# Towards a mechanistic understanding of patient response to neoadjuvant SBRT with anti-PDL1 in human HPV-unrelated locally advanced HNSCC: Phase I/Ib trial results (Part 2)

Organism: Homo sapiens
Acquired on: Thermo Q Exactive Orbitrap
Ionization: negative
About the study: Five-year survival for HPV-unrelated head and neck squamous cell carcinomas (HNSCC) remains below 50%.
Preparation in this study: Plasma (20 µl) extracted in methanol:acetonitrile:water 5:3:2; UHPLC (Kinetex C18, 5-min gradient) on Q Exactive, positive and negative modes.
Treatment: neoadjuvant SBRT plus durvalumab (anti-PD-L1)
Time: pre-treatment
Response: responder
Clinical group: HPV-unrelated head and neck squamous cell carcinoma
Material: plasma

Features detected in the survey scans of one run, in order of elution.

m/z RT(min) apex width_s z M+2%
256.155 1.82 2.0e4 2 - -
301.166 1.82 2.0e4 6 - -
444.143 1.82 1.8e4 4 - -
281.249 1.82 1.7e4 5 - -
274.064 1.83 2.0e5 2 - -
600.185 1.83 1.6e5 1 1 36
246.905 1.83 1.2e5 1 - -
460.026 1.83 8.0e4 1 - -
195.102 1.83 6.0e4 2 - -
428.088 1.83 5.8e4 1 - -
396.077 1.83 5.3e4 1 - -
492.129 1.83 4.2e4 2 - -
382.002 1.83 3.7e4 2 - -
527.078 1.83 3.0e4 1 - -
303.145 1.83 2.7e4 3 - -
152.967 1.83 2.1e4 2 - -
378.241 1.83 2.0e4 8 - -
194.905 1.83 1.5e4 2 - -
188.071 1.83 1.5e5 2 - -
244.908 1.83 1.4e5 1 - -
266.889 1.83 7.8e4 1 - -
318.979 1.83 6.5e4 1 - -
135.894 1.83 6.2e4 3 - -
264.891 1.83 6.1e4 1 - -
310.003 1.83 5.5e4 2 - -
771.377 1.83 5.5e4 2 - -
249.153 1.83 4.5e4 2 - -
132.867 1.83 4.5e4 5 - -
481.281 1.83 3.9e4 1 - -
159.993 1.83 3.5e4 2 - -
159.938 1.83 3.5e4 5 - -
85.028 1.83 2.7e4 3 - -
196.017 1.83 2.0e4 1 - -
125.899 1.83 1.8e4 3 - -
158.126 1.83 1.7e4 6 - -
261.025 1.83 1.6e4 6 - -
146.024 1.84 1.8e5 4 1 -
253.108 1.84 1.6e5 2 - -
310.838 1.84 8.5e4 2 - -
287.087 1.84 6.7e4 5 - -
